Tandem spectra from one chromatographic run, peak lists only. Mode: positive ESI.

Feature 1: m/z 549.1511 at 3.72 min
107.0903 | 678
115.9714 | 732
155.0528 | 821
164.1032 | 749
174.8233 | 910
174.9023 | 660
205.0692 | 749
211.9957 | 749
212.9124 | 839
235.1044 | 999
257.1117 | 875
269.1306 | 714
278.1449 | 839
310.1347 | 696
337.1064 | 982
343.1136 | 839
347.1468 | 678
357.9391 | 839
508.9885 | 875
517.1982 | 803
529.3314 | 839
546.2332 | 714

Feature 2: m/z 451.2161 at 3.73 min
129.0977 | 707
206.0966 | 487
225.1443 | 999
228.1377 | 719
233.0765 | 792
238.1373 | 731
239.1469 | 487
245.1086 | 500
289.0850 | 646
311.1836 | 536
353.0943 | 512
368.1248 | 633
385.0917 | 633
393.2466 | 633
424.2332 | 512
432.0869 | 573
432.1572 | 500
433.2392 | 548
434.2492 | 926
435.0916 | 573
435.2357 | 694
449.2229 | 841

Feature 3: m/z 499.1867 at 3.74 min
108.0275 | 56
133.0650 | 47
137.0549 | 46
151.0380 | 89
169.0475 | 45
209.9895 | 43
221.1545 | 46
227.0149 | 46
233.0734 | 66
250.0537 | 46
264.1227 | 48
289.1455 | 52
296.0881 | 45
315.2205 | 43
319.0876 | 43
339.6636 | 50
389.0941 | 43
403.1682 | 44
458.9157 | 53
469.5248 | 53
497.1788 | 59
499.1926 | 999

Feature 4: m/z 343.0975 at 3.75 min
106.1368 | 331
108.0482 | 276
117.0305 | 251
119.0502 | 325
122.0370 | 607
137.0600 | 527
147.0401 | 294
162.0674 | 313
163.0762 | 466
164.0753 | 270
181.0526 | 331
187.0786 | 337
197.1469 | 264
233.0773 | 999
234.0833 | 288
243.1155 | 264
261.1520 | 282
289.1913 | 276
305.1290 | 343
315.1145 | 251
336.0674 | 251
341.1309 | 300

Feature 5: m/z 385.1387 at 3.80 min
95.0365 | 436
124.0398 | 414
130.8929 | 447
139.0779 | 393
147.0860 | 595
157.0695 | 393
173.0988 | 404
174.1058 | 563
200.1204 | 532
222.1562 | 425
225.1118 | 468
231.1208 | 489
279.0855 | 648
281.1208 | 414
285.0555 | 457
301.1199 | 414
311.2332 | 542
330.1718 | 521
347.0286 | 457
382.8536 | 425
383.1379 | 500
383.2086 | 999

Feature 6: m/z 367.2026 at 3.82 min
125.0594 | 308
143.0635 | 295
171.9668 | 251
192.7867 | 308
193.1295 | 314
222.0850 | 277
233.1100 | 289
234.1565 | 314
240.9543 | 333
249.1451 | 264
251.1251 | 559
252.1354 | 283
254.1177 | 333
261.1490 | 283
286.2766 | 302
292.1560 | 321
303.1195 | 283
306.1417 | 377
309.1636 | 698
365.1358 | 591
365.1983 | 999
365.2408 | 277

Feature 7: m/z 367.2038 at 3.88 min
109.9288 | 139
121.1027 | 170
179.1395 | 158
183.0970 | 145
193.0771 | 186
203.1871 | 145
215.0849 | 151
223.1423 | 139
251.1289 | 299
264.0486 | 148
281.0675 | 154
301.7455 | 135
309.1610 | 151
321.1355 | 158
337.7300 | 145
339.1030 | 167
347.1475 | 135
347.1846 | 139
361.3747 | 154
365.1349 | 999
365.1930 | 469
365.6970 | 145

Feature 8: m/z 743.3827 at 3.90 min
204.0704 | 683
238.1450 | 544
238.9535 | 594
244.1316 | 531
257.1154 | 569
336.1480 | 594
337.1085 | 936
339.0737 | 569
355.0987 | 683
402.1382 | 594
436.1891 | 607
440.2514 | 645
446.1763 | 632
499.1898 | 519
514.2477 | 594
547.0159 | 531
609.2985 | 999
707.0549 | 721
734.7243 | 696
740.9199 | 873
741.0825 | 594
741.2206 | 708

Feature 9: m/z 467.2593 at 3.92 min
142.9945 | 202
147.0813 | 287
172.9995 | 330
207.1011 | 207
222.1089 | 202
239.0889 | 202
249.1484 | 223
252.1261 | 255
329.0663 | 191
335.1745 | 229
339.2020 | 298
353.1939 | 260
372.1078 | 223
374.1917 | 292
388.1490 | 223
426.1260 | 234
449.2717 | 388
453.2146 | 207
465.1597 | 404
465.2317 | 558
465.3170 | 239
467.2654 | 999

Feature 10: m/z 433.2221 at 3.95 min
105.0754 | 579
107.0473 | 637
119.0851 | 680
144.1201 | 666
174.0849 | 738
179.1129 | 579
209.0879 | 666
214.0965 | 637
228.1381 | 637
235.1644 | 999
269.1769 | 666
307.1685 | 724
329.0988 | 622
333.1624 | 666
340.8756 | 781
350.1764 | 666
354.3153 | 637
356.0370 | 898
357.1105 | 868
385.1667 | 825
418.2089 | 839
424.1521 | 608

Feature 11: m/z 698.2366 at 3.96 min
117.0328 | 650
140.0419 | 506
148.0774 | 506
161.0909 | 578
179.0755 | 506
181.0475 | 891
236.1924 | 518
291.0752 | 590
337.1036 | 698
344.1205 | 710
351.2310 | 794
385.6544 | 542
395.2113 | 530
439.1619 | 590
510.6879 | 662
537.1960 | 807
573.6661 | 626
625.5987 | 987
658.7737 | 807
695.2407 | 626
696.2536 | 626
698.2429 | 999

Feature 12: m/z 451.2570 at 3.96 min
146.0355 | 357
163.0750 | 375
229.1642 | 375
235.1779 | 393
251.1724 | 384
252.1069 | 580
253.1097 | 491
267.1624 | 348
276.1043 | 446
288.0135 | 482
293.3649 | 348
299.1682 | 410
340.1041 | 357
342.1554 | 455
344.3162 | 375
388.0977 | 357
415.2751 | 437
433.2549 | 357
437.1704 | 357
449.2091 | 714
449.2197 | 758
449.2504 | 999

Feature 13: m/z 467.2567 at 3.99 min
87.9051 | 274
108.0523 | 297
110.0747 | 339
163.0618 | 256
232.1323 | 256
239.0978 | 256
261.0426 | 274
263.1661 | 262
292.6799 | 309
315.1144 | 244
319.1834 | 256
346.0687 | 280
373.1138 | 280
379.2207 | 280
393.1009 | 244
409.2252 | 256
432.2278 | 256
447.2234 | 285
451.2010 | 345
465.2400 | 999
465.2932 | 600
467.2587 | 844

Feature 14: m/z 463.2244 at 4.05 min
107.0493 | 710
155.0506 | 421
161.0633 | 412
168.1155 | 447
183.0500 | 421
189.1256 | 412
211.0438 | 500
225.0970 | 403
239.1057 | 412
281.1488 | 587
282.1545 | 438
283.1632 | 999
291.0448 | 430
291.1399 | 482
296.8698 | 386
307.1676 | 526
328.2220 | 526
338.2313 | 430
345.1775 | 412
391.1886 | 587
409.2013 | 745
433.2056 | 500

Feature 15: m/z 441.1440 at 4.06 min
139.0780 | 540
143.0874 | 554
159.1217 | 540
179.0783 | 513
191.1433 | 594
213.0726 | 621
226.1254 | 580
228.1051 | 540
231.0816 | 513
233.1467 | 513
265.0879 | 513
304.9869 | 540
305.1607 | 527
316.0837 | 716
339.1654 | 661
340.1484 | 594
364.2142 | 567
401.1810 | 661
405.1373 | 661
437.2041 | 783
439.2046 | 999
439.2215 | 648

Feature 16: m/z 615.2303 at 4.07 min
108.0856 | 204
109.9226 | 308
167.1286 | 224
181.0440 | 224
192.0828 | 219
291.1671 | 224
293.1505 | 253
337.1232 | 219
352.0151 | 229
352.0973 | 249
353.1886 | 209
374.1417 | 229
419.2517 | 209
441.1583 | 999
539.1266 | 209
545.3323 | 219
565.6433 | 259
595.3192 | 278
612.2994 | 229
613.3043 | 219
613.3589 | 244
613.4080 | 244

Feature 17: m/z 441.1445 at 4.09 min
99.0479 | 790
124.0820 | 716
161.0784 | 790
171.0937 | 671
175.0368 | 671
177.0941 | 835
187.1142 | 686
199.1110 | 746
205.0952 | 671
215.1461 | 671
239.1597 | 850
245.1136 | 790
265.8110 | 805
267.1128 | 761
308.1720 | 716
310.0862 | 731
351.3841 | 999
376.1152 | 940
377.0692 | 790
382.1531 | 656
393.1409 | 656
439.1931 | 955

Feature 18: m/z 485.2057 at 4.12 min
98.1150 | 739
138.0633 | 579
187.0432 | 550
199.0658 | 652
230.0025 | 608
280.0670 | 579
282.0858 | 550
288.1384 | 550
303.0812 | 855
307.1035 | 594
316.8197 | 550
343.1425 | 753
363.2002 | 681
383.0208 | 623
385.8266 | 855
415.1369 | 695
417.1663 | 550
426.1460 | 739
442.1534 | 550
470.3057 | 695
482.2827 | 710
483.2563 | 999

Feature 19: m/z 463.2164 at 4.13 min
79.9004 | 411
106.9792 | 379
107.0484 | 532
111.1381 | 395
132.0452 | 419
133.0328 | 395
148.0870 | 524
159.0035 | 403
181.0464 | 483
185.0884 | 395
267.0484 | 500
283.1632 | 604
307.1685 | 483
349.1846 | 758
367.1748 | 459
395.0568 | 419
410.6680 | 443
443.3131 | 395
446.2216 | 443
461.2390 | 459
461.6998 | 419
463.2191 | 999

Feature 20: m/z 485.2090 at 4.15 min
144.0748 | 214
191.0715 | 168
208.1074 | 214
221.1190 | 231
237.0863 | 222
288.1654 | 231
308.8534 | 235
321.1101 | 218
328.2000 | 180
345.1105 | 256
350.1722 | 172
367.1711 | 180
375.1235 | 206
392.0441 | 172
416.1473 | 210
425.2016 | 218
431.2891 | 201
483.1513 | 197
483.2023 | 323
483.2480 | 525
483.3439 | 185
485.2147 | 999

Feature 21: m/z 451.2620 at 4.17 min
123.0487 | 161
207.0952 | 131
216.0900 | 145
216.1251 | 120
245.1366 | 227
261.1424 | 140
303.0743 | 170
307.1488 | 142
322.3526 | 161
378.0977 | 123
387.1101 | 131
403.2482 | 137
417.1102 | 150
419.1492 | 126
419.4915 | 126
431.2193 | 126
431.2520 | 142
432.2336 | 255
433.1631 | 142
437.4075 | 137
449.2527 | 999
451.2655 | 906

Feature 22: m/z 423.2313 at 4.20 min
148.0773 | 792
164.1467 | 729
178.1816 | 698
201.0985 | 888
212.1060 | 729
216.1192 | 935
229.0316 | 777
231.1389 | 808
232.0778 | 666
234.1534 | 761
237.1874 | 729
243.1558 | 808
275.1657 | 729
290.1996 | 999
306.0858 | 714
311.1101 | 729
313.1109 | 983
327.2164 | 666
343.2384 | 777
370.1174 | 745
397.2038 | 714
404.2439 | 761

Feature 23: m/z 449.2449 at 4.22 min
109.1101 | 361
159.0387 | 303
217.1387 | 354
227.1286 | 316
236.2137 | 309
239.1133 | 303
241.0964 | 322
245.1463 | 380
301.0646 | 309
330.1031 | 329
335.1745 | 683
352.9975 | 303
395.4803 | 303
411.2572 | 316
414.2657 | 335
431.2288 | 503
434.2888 | 393
438.6823 | 393
446.7395 | 342
447.2449 | 999
447.6949 | 322
449.2468 | 806

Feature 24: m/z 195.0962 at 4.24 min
80.0232 | 68
85.8645 | 90
96.8554 | 118
133.0995 | 90
135.0546 | 75
137.0480 | 93
149.0988 | 124
151.0640 | 108
153.0939 | 88
154.0558 | 115
156.9647 | 185
157.0071 | 84
160.0544 | 122
163.0623 | 70
164.0575 | 104
174.9709 | 113
176.9802 | 84
180.0142 | 70
192.9802 | 70
193.0831 | 75
193.1267 | 106
195.0990 | 999

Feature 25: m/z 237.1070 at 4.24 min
83.9772 | 111
87.9295 | 178
101.0625 | 148
111.1151 | 141
121.0719 | 137
125.9647 | 141
191.1019 | 148
194.0932 | 100
195.1039 | 444
211.2142 | 122
217.0771 | 118
219.1053 | 30
226.0923 | 166
235.1322 | 422
237.1052 | 999

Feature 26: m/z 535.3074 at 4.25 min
134.0864 | 625
193.1177 | 652
201.8162 | 666
209.1252 | 638
217.0361 | 708
311.2507 | 680
351.1825 | 625
366.1422 | 847
411.2492 | 708
414.2171 | 708
441.2665 | 666
447.2234 | 680
456.2422 | 666
473.2561 | 694
496.2939 | 652
496.9197 | 638
503.1149 | 652
511.1963 | 694
519.2892 | 638
521.2898 | 777
530.5463 | 666
533.3001 | 999

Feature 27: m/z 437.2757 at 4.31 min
107.0327 | 240
109.1038 | 210
137.0922 | 280
161.0631 | 275
213.0636 | 298
215.1284 | 228
223.0803 | 216
225.0818 | 228
273.0864 | 321
275.1624 | 240
295.0786 | 216
319.1942 | 216
344.6559 | 327
357.2469 | 257
368.1977 | 292
391.2091 | 216
395.0093 | 245
418.2576 | 216
421.2177 | 216
435.2321 | 818
435.2724 | 999
435.3411 | 280

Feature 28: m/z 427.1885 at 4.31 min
110.0685 | 363
151.0884 | 413
166.0750 | 355
191.0412 | 355
218.0488 | 388
237.1077 | 355
241.1149 | 446
248.1407 | 429
248.3006 | 371
249.1513 | 355
257.2108 | 471
298.1053 | 429
308.0669 | 355
309.6654 | 504
310.1385 | 355
311.0750 | 454
339.1686 | 347
376.1689 | 438
378.2060 | 380
383.1767 | 429
425.2143 | 999
425.2752 | 661

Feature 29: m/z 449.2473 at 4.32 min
122.9560 | 191
155.1099 | 297
193.0934 | 176
209.0848 | 187
223.1272 | 176
231.1419 | 195
239.0917 | 191
243.1279 | 187
245.1414 | 261
252.1574 | 168
255.1752 | 187
291.2018 | 195
320.1906 | 191
349.1838 | 277
364.7001 | 191
381.1379 | 207
391.1776 | 199
424.0081 | 191
431.2323 | 300
433.2317 | 172
435.3701 | 195
449.2444 | 999

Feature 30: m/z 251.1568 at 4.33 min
97.0278 | 483
100.1084 | 416
119.1219 | 899
129.0888 | 616
150.0749 | 616
151.1153 | 732
166.1674 | 899
181.0839 | 466
182.0172 | 749
193.0824 | 849
193.1156 | 732
196.0976 | 999
207.1897 | 866
227.0989 | 716
229.9967 | 550
231.1570 | 633
232.0809 | 782
233.0826 | 699
233.1211 | 599
233.1555 | 400
249.1400 | 699
249.1454 | 799

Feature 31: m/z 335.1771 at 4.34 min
137.0619 | 658
138.0704 | 524
167.0717 | 512
168.8748 | 451
168.9240 | 694
176.9695 | 463
197.8966 | 475
216.8074 | 743
219.2083 | 682
225.1103 | 999
226.1162 | 475
239.1256 | 560
277.1785 | 780
278.1518 | 560
279.2317 | 512
289.7929 | 694
290.0640 | 560
292.2103 | 634
301.1785 | 487
301.2199 | 621
333.1642 | 840
333.2040 | 926

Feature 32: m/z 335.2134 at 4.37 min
137.0550 | 702
149.0575 | 624
153.1234 | 687
160.8940 | 546
178.1020 | 859
191.1432 | 609
225.1387 | 531
239.1319 | 796
275.1197 | 609
277.1794 | 765
278.1188 | 687
283.1032 | 515
294.1735 | 859
297.1338 | 640
302.1120 | 640
319.1553 | 515
319.2833 | 999
325.1281 | 780
328.8784 | 936
333.1223 | 562
333.1864 | 531
333.2173 | 640

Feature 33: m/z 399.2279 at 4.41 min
105.0672 | 140
130.0789 | 183
145.0606 | 187
149.1279 | 159
158.9609 | 183
172.0582 | 171
197.0799 | 152
201.1635 | 171
221.0836 | 179
223.1779 | 136
235.1688 | 152
253.1382 | 167
282.2130 | 148
286.1116 | 148
297.0273 | 163
299.0512 | 175
307.1280 | 124
379.2171 | 144
381.1925 | 144
397.1673 | 171
397.2256 | 148
399.2305 | 999

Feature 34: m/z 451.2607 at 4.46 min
143.1087 | 254
158.1113 | 232
182.0763 | 204
214.1371 | 195
235.1810 | 200
245.1364 | 227
249.0603 | 227
305.1396 | 227
313.1603 | 200
335.1767 | 232
336.1926 | 241
351.2235 | 241
359.1870 | 195
412.6914 | 218
414.2130 | 204
427.6678 | 213
431.2833 | 272
433.2627 | 359
435.2638 | 218
449.2019 | 223
449.2526 | 745
451.2666 | 999

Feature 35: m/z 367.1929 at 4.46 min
116.0573 | 161
128.0642 | 141
136.9245 | 147
137.0853 | 119
157.0819 | 141
160.0241 | 152
179.0728 | 110
205.1236 | 119
221.1043 | 116
231.0724 | 119
236.0455 | 127
255.1244 | 113
303.1333 | 121
305.1604 | 119
307.1420 | 147
308.1579 | 150
322.2062 | 121
325.8282 | 130
341.9198 | 116
365.1357 | 999
365.1880 | 240
365.2347 | 138

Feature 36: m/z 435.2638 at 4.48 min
120.0928 | 597
125.0950 | 597
145.0270 | 584
159.0186 | 558
179.1127 | 740
197.1526 | 545
205.0438 | 778
219.1553 | 649
245.1305 | 506
249.0689 | 571
257.0960 | 493
307.1664 | 519
378.2642 | 623
379.2248 | 545
383.1963 | 519
401.2199 | 649
401.3799 | 519
415.2253 | 610
427.0670 | 545
433.1844 | 714
433.2190 | 882
433.2666 | 999

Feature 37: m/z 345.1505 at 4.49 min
105.0304 | 405
110.0644 | 424
114.0462 | 509
133.0995 | 434
163.0190 | 519
163.0800 | 452
164.0767 | 405
176.1022 | 434
195.1075 | 462
225.1057 | 386
225.1476 | 424
234.0529 | 556
241.0964 | 386
243.8174 | 603
256.1618 | 481
257.1152 | 462
264.9613 | 424
291.1906 | 405
301.1716 | 396
316.1966 | 443
343.1634 | 603
345.1523 | 999

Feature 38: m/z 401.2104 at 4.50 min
125.0947 | 829
167.0203 | 829
168.0766 | 999
171.0987 | 864
195.1010 | 728
201.1127 | 813
213.1083 | 948
227.1289 | 795
227.8043 | 559
242.1420 | 762
246.1382 | 948
273.0403 | 559
314.1790 | 593
347.2593 | 779
348.1603 | 965
355.1134 | 559
363.1207 | 626
367.2093 | 813
381.2273 | 559
383.2133 | 779
399.1380 | 559
399.2274 | 593

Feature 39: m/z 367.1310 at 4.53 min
106.0979 | 240
154.0558 | 320
167.0847 | 360
188.8004 | 280
217.1299 | 200
225.0729 | 223
234.1169 | 285
237.9668 | 206
243.1497 | 308
243.1714 | 331
294.9830 | 257
307.1315 | 206
308.0635 | 257
319.1873 | 251
333.2494 | 251
342.3174 | 223
350.1240 | 206
350.9736 | 234
351.7011 | 268
353.1845 | 234
365.1358 | 999
365.1944 | 423

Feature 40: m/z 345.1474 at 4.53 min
105.0320 | 891
106.0323 | 860
127.0751 | 845
130.9020 | 615
138.0634 | 523
149.0988 | 615
155.0760 | 845
157.0595 | 615
163.0737 | 630
173.0738 | 768
190.0111 | 538
209.1194 | 784
219.1701 | 523
223.1264 | 722
258.0959 | 953
275.0932 | 860
275.1823 | 553
290.3150 | 538
293.1400 | 676
309.2226 | 999
327.1049 | 630
343.1306 | 707

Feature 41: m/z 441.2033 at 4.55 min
105.0326 | 567
165.0150 | 506
167.0847 | 493
167.1079 | 617
181.0814 | 579
195.0623 | 493
206.1284 | 493
207.1383 | 567
215.1461 | 542
227.0613 | 542
267.1008 | 641
320.6648 | 493
321.1783 | 506
351.1305 | 506
354.0680 | 567
380.0549 | 641
384.2375 | 506
423.2757 | 617
425.2266 | 506
435.8898 | 542
439.1287 | 555
439.2263 | 999

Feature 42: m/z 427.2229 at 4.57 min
127.0796 | 123
133.0696 | 135
135.0815 | 90
169.0844 | 86
210.1338 | 133
227.1319 | 102
247.0697 | 74
261.1098 | 80
272.0974 | 80
279.9006 | 90
289.1428 | 76
307.1278 | 86
315.2100 | 80
365.0234 | 84
389.1963 | 76
393.1801 | 84
407.2349 | 90
411.2034 | 92
412.2063 | 109
415.1614 | 105
425.2484 | 119
427.2292 | 999

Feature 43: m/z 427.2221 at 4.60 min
117.0135 | 350
119.0830 | 364
153.0989 | 307
165.0943 | 343
171.0911 | 407
173.0623 | 314
180.0811 | 336
193.0660 | 328
199.7800 | 400
233.1618 | 300
235.1079 | 421
262.1085 | 307
288.1388 | 336
301.1374 | 328
327.1808 | 321
361.0872 | 378
369.1765 | 300
385.1472 | 314
386.1986 | 328
386.8639 | 357
425.2242 | 999
425.2532 | 714

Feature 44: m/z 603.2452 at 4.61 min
147.1272 | 362
167.0848 | 369
183.0607 | 362
249.1390 | 311
261.1099 | 536
261.1395 | 348
263.0887 | 326
269.0985 | 369
323.1789 | 319
351.2126 | 369
365.1348 | 999
366.1409 | 485
367.1535 | 340
367.2170 | 311
377.0461 | 340
414.2215 | 319
423.2385 | 398
502.6913 | 326
518.6306 | 398
581.2233 | 355
601.1998 | 362
601.3852 | 362

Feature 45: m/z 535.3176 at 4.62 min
104.0903 | 190
108.0525 | 185
112.0866 | 240
121.0940 | 169
145.1039 | 215
175.0712 | 190
181.0467 | 194
184.0748 | 185
324.2068 | 207
325.0460 | 219
356.1875 | 181
357.1272 | 194
379.1982 | 185
437.1127 | 173
443.3266 | 173
477.2615 | 190
477.2883 | 173
491.4517 | 278
533.2726 | 337
533.2892 | 194
533.3093 | 278
535.3176 | 999

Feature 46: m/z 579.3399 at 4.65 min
247.1197 | 340
251.1470 | 327
253.0716 | 287
278.1418 | 281
293.1399 | 424
293.1842 | 346
296.2011 | 320
319.1393 | 294
337.2104 | 568
338.1101 | 300
339.2090 | 281
351.1712 | 327
353.2293 | 287
403.1882 | 294
445.8396 | 353
463.2494 | 431
503.1326 | 333
539.2506 | 340
576.3051 | 490
576.3632 | 405
577.3220 | 999
579.3415 | 914

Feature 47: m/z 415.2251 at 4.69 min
117.0737 | 675
125.0992 | 430
128.0867 | 456
143.0873 | 377
153.0963 | 394
169.9915 | 412
178.8199 | 465
181.0465 | 394
197.2365 | 412
227.1260 | 999
228.1290 | 666
247.7616 | 386
265.8660 | 456
300.1053 | 482
325.0097 | 386
339.1981 | 421
383.2354 | 386
397.2239 | 534
399.3092 | 386
413.1970 | 500
413.2481 | 500
413.6745 | 456

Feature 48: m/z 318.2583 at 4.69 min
145.0894 | 100
149.0615 | 235
177.0941 | 118
183.1845 | 164
187.7735 | 86
189.1780 | 86
194.0988 | 98
199.1702 | 999
200.1756 | 152
201.1748 | 98
237.1324 | 135
257.1855 | 121
258.1919 | 118
275.1361 | 146
283.8974 | 98
291.1669 | 135
293.0616 | 98
294.0881 | 112
299.8813 | 149
301.2166 | 135
305.6892 | 106
316.6570 | 129

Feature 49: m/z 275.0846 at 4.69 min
97.0239 | 330
180.0890 | 393
185.0669 | 542
197.9583 | 53
214.1080 | 404
234.0378 | 149
246.1321 | 436
257.1695 | 298
261.1297 | 457
272.2550 | 372
273.1589 | 298
275.0873 | 999

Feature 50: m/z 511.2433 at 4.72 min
209.0129 | 203
249.7643 | 198
255.1371 | 203
261.1489 | 213
287.1393 | 223
291.1024 | 228
297.1672 | 223
314.2354 | 198
323.1249 | 238
338.1981 | 218
362.1050 | 208
385.1976 | 198
436.1140 | 213
459.2740 | 254
465.2479 | 228
473.2499 | 203
479.2731 | 198
491.1377 | 213
502.2491 | 243
509.2639 | 213
509.2971 | 254
511.2507 | 999

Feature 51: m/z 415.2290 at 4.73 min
97.1004 | 115
135.0792 | 123
151.1447 | 123
171.1050 | 135
181.0518 | 112
203.1346 | 166
218.9403 | 115
223.1213 | 115
227.1301 | 182
237.0343 | 126
239.1226 | 132
241.1396 | 115
277.0940 | 132
278.7364 | 121
305.1604 | 118
359.2134 | 154
381.2390 | 115
383.2119 | 123
385.2367 | 118
397.2248 | 152
413.2526 | 208
415.2315 | 999

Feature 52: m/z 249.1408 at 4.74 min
125.0972 | 803
144.0555 | 470
153.0249 | 823
153.1012 | 803
156.1727 | 764
171.1118 | 705
181.0786 | 685
184.0178 | 666
186.0564 | 568
188.1255 | 725
192.7728 | 705
205.1207 | 666
231.0542 | 999
233.1191 | 783

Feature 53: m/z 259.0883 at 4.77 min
95.9564 | 102
126.0406 | 469
133.0650 | 449
137.0526 | 479
137.1015 | 571
147.8376 | 459
153.0150 | 500
180.9688 | 479
188.0026 | 428
189.1943 | 489
202.2546 | 102
218.2516 | 224
221.0835 | 438
236.1036 | 418
257.2460 | 377
259.0884 | 999

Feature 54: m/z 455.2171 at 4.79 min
142.0155 | 510
148.9870 | 530
169.0922 | 440
189.9946 | 520
208.0673 | 470
224.1303 | 440
239.1349 | 630
249.1450 | 450
255.0831 | 480
261.0878 | 470
283.1801 | 470
285.2470 | 620
285.8524 | 579
288.7909 | 569
295.1573 | 470
299.1923 | 530
331.8810 | 460
405.1209 | 510
419.2308 | 460
447.7075 | 480
453.1999 | 450
453.2545 | 999

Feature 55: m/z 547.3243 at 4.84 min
123.0796 | 396
128.0755 | 482
170.1005 | 396
184.0664 | 474
215.0964 | 715
227.1229 | 413
261.0975 | 413
303.1541 | 396
308.0845 | 482
314.1155 | 431
335.1837 | 715
353.1770 | 560
359.1509 | 431
404.2081 | 431
465.7546 | 517
469.2404 | 396
500.3196 | 422
501.2571 | 448
531.3074 | 439
539.7778 | 405
541.2817 | 396
547.3310 | 999

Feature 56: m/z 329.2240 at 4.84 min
96.8613 | 379
113.0198 | 439
125.0549 | 388
139.1131 | 353
146.1028 | 413
149.0696 | 396
157.1196 | 456
161.1288 | 388
193.1350 | 344
199.1333 | 388
209.0504 | 491
211.1345 | 758
233.0796 | 388
249.0571 | 353
276.2233 | 344
282.2097 | 362
292.2036 | 388
293.2073 | 999
295.2236 | 448
309.1474 | 431
311.2199 | 672
327.1625 | 405

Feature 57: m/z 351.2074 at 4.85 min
139.1132 | 107
203.2438 | 76
205.1151 | 126
207.1068 | 73
215.0965 | 118
224.7626 | 70
233.1709 | 87
239.1412 | 166
254.1431 | 109
261.2263 | 87
267.2797 | 93
276.2234 | 90
289.1429 | 115
299.1511 | 129
305.1223 | 112
305.2301 | 87
308.1532 | 146
342.1997 | 79
348.3351 | 138
349.1565 | 239
349.1948 | 384
351.2101 | 999

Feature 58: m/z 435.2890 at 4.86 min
161.0910 | 394
207.0953 | 928
219.0553 | 404
219.2202 | 494
254.1273 | 666
255.2250 | 515
264.1100 | 545
322.1349 | 404
330.0996 | 535
335.1999 | 394
336.1005 | 515
343.1134 | 494
361.9423 | 434
371.0986 | 444
395.1718 | 394
397.3430 | 454
406.9500 | 424
421.2139 | 444
423.1196 | 585
429.0809 | 404
433.2480 | 999
433.3835 | 424

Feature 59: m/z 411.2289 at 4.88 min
123.0731 | 213
136.0944 | 178
143.1087 | 195
175.0842 | 174
175.1342 | 187
183.0983 | 230
197.0828 | 156
221.1281 | 143
231.1239 | 213
264.1230 | 300
311.2297 | 143
325.1353 | 169
358.2448 | 174
365.1034 | 148
377.2273 | 152
391.2449 | 178
395.1560 | 178
397.1803 | 178
397.2149 | 200
409.2491 | 313
409.2799 | 248
411.2341 | 999

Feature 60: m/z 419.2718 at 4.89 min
133.0674 | 926
175.1142 | 709
182.1005 | 536
245.1401 | 999
255.1754 | 724
270.1344 | 680
301.2132 | 709
319.1589 | 579
337.2363 | 695
348.1196 | 536
355.9955 | 492
361.1892 | 724
365.9977 | 926
377.2238 | 666
378.1095 | 622
390.9890 | 796
391.2134 | 941
400.2325 | 608
401.1050 | 738
401.2047 | 492
417.1552 | 521
417.2315 | 565

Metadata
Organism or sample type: Homo sapiens
Acquired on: maXis
Material: skin swab
Clinical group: healthy
Extract: ethanol-water (1:1)
Method: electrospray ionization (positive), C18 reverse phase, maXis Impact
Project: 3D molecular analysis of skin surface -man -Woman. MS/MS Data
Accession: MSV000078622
